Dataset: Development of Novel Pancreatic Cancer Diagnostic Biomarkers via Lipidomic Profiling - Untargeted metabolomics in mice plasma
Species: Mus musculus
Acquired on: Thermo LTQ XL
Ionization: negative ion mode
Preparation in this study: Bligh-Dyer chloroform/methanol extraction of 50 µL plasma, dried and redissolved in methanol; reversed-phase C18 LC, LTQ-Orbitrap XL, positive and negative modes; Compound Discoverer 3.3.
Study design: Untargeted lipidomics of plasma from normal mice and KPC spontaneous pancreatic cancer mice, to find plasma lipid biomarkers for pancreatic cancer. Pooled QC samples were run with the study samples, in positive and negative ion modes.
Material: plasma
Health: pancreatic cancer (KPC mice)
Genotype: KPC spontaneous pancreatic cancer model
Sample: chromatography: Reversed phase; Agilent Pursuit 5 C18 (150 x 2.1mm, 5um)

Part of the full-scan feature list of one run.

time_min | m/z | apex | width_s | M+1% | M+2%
7.38 | 327.288 | 1.3e5 | 12 | - | -
7.38 | 341.304 | 1.1e5 | 6 | - | -
7.39 | 453.428 | 1.2e5 | 11 | - | -
7.41 | 145.933 | 2.8e5 | 2 | - | -
7.41 | 77.189 | 2.1e5 | 4 | - | -
7.41 | 93.397 | 2.0e5 | 8 | - | -
7.41 | 764.518 | 1.6e5 | 3 | - | -
7.42 | 722.507 | 1.9e6 | 5 | 45 | 11
7.42 | 303.231 | 2.1e5 | 5 | - | -
7.42 | 77.186 | 1.8e5 | 8 | - | -
7.43 | 748.522 | 5.2e5 | 5 | 48 | -
7.45 | 515.437 | 1.3e5 | 4 | - | -
7.45 | 355.319 | 1.1e5 | 4 | - | -
7.45 | 383.351 | 9.7e4 | 4 | - | -
7.46 | 285.241 | 1.0e5 | 4 | - | -
7.46 | 369.334 | 9.8e4 | 3 | - | -
7.46 | 341.304 | 9.1e4 | 4 | - | -
7.46 | 257.210 | 7.4e4 | 5 | - | -
7.50 | 172.966 | 3.7e5 | 11 | - | -
7.51 | 186.981 | 7.0e4 | 3 | - | -
7.57 | 112.985 | 4.5e4 | 11 | - | -
7.57 | 229.024 | 2.5e4 | 4 | - | -
7.58 | 115.316 | 3.2e4 | 6 | - | -
7.61 | 173.117 | 4.2e4 | 7 | - | -
7.61 | 816.569 | 3.0e4 | 5 | - | -
7.61 | 138.019 | 2.6e4 | 12 | - | -
7.64 | 77.194 | 2.4e4 | 8 | - | -
7.64 | 171.019 | 1.8e4 | 34 | - | -
7.67 | 778.554 | 2.5e4 | 5 | - | -
7.69 | 186.981 | 9.7e4 | 28 | - | -
7.69 | 878.585 | 2.0e4 | 5 | - | -
7.69 | 144.951 | 1.5e4 | 12 | - | -
7.79 | 804.569 | 6.6e4 | 9 | 47 | -
7.79 | 152.994 | 1.5e4 | 7 | - | -
7.79 | 790.533 | 1.4e4 | 5 | - | -
7.80 | 299.257 | 1.3e4 | 9 | - | -
7.83 | 206.987 | 3.6e4 | 24 | - | -
7.83 | 138.019 | 1.8e4 | 17 | - | -
7.85 | 257.210 | 1.3e4 | 11 | - | -
7.89 | 610.537 | 1.4e4 | 4 | - | -
7.93 | 854.584 | 4.3e4 | 9 | 52 | -
7.94 | 572.428 | 2.1e4 | 5 | - | -
7.94 | 152.994 | 1.7e4 | 19 | - | -
7.98 | 766.534 | 4.8e4 | 8 | 46 | -
8.02 | 229.024 | 2.4e4 | 34 | - | -
8.02 | 77.190 | 1.9e4 | 23 | - | -
8.02 | 137.984 | 1.6e4 | 10 | - | -
8.17 | 742.533 | 3.3e4 | 7 | - | -
8.18 | 102.975 | 1.8e5 | 33 | - | -
8.20 | 186.981 | 1.2e5 | 8 | - | -
8.20 | 174.962 | 9.6e4 | 7 | - | -
8.20 | 206.987 | 4.0e4 | 6 | - | -
8.20 | 115.311 | 2.3e4 | 3 | - | -
8.23 | 774.538 | 4.0e4 | 8 | 68 | -
8.24 | 830.585 | 7.9e4 | 21 | 50 | -
8.24 | 160.946 | 4.2e4 | 8 | - | -
8.24 | 192.972 | 3.5e4 | 6 | - | -
8.24 | 200.997 | 2.2e4 | 3 | - | -
8.30 | 115.317 | 3.1e4 | 6 | - | -
8.30 | 299.257 | 2.5e4 | 13 | - | -
8.31 | 229.179 | 3.0e4 | 6 | - | -
8.31 | 239.066 | 2.9e4 | 23 | - | -
8.31 | 77.193 | 2.8e4 | 10 | - | -
8.31 | 138.019 | 2.7e4 | 15 | - | -
8.34 | 112.985 | 9.9e4 | 8 | - | -
8.34 | 187.133 | 3.1e4 | 5 | - | -
8.35 | 313.272 | 2.2e4 | 8 | - | -
8.40 | 115.310 | 3.0e4 | 5 | - | -
8.44 | 750.538 | 6.3e4 | 8 | 46 | -
8.46 | 186.981 | 7.1e4 | 8 | - | -
8.46 | 856.601 | 5.7e4 | 16 | - | -
8.46 | 102.975 | 5.5e4 | 8 | - | -
8.46 | 160.946 | 3.5e4 | 15 | - | -
8.53 | 543.468 | 6.9e4 | 8 | - | -
8.53 | 192.972 | 3.6e4 | 13 | - | -
8.53 | 138.019 | 2.5e4 | 7 | - | -
8.57 | 115.317 | 5.3e4 | 11 | - | -
8.57 | 145.944 | 4.3e4 | 4 | - | -
8.57 | 609.553 | 4.1e4 | 6 | - | -
8.57 | 77.197 | 3.9e4 | 5 | - | -
8.57 | 93.404 | 3.4e4 | 4 | - | -
8.57 | 229.179 | 3.2e4 | 15 | - | -
8.57 | 299.257 | 3.1e4 | 24 | - | -
8.57 | 77.204 | 2.6e4 | 4 | - | -
8.57 | 313.273 | 2.4e4 | 16 | - | -
8.58 | 852.650 | 3.8e4 | 6 | - | -
8.58 | 285.241 | 2.9e4 | 40 | - | -
8.63 | 239.066 | 2.9e4 | 42 | - | -
8.64 | 173.117 | 5.9e4 | 25 | - | -
8.64 | 157.011 | 4.7e4 | 21 | - | -
8.64 | 139.006 | 3.7e4 | 24 | - | -
8.64 | 257.210 | 3.7e4 | 42 | - | -
8.64 | 243.195 | 3.7e4 | 44 | - | -
8.64 | 187.133 | 3.6e4 | 19 | - | -
8.64 | 145.086 | 2.8e4 | 18 | - | -
8.69 | 112.985 | 2.2e5 | 21 | - | -
8.69 | 248.959 | 4.2e4 | 15 | - | -
8.69 | 726.539 | 3.1e4 | 3 | - | -
8.69 | 271.226 | 3.0e4 | 41 | - | -
8.69 | 201.148 | 2.9e4 | 19 | - | -
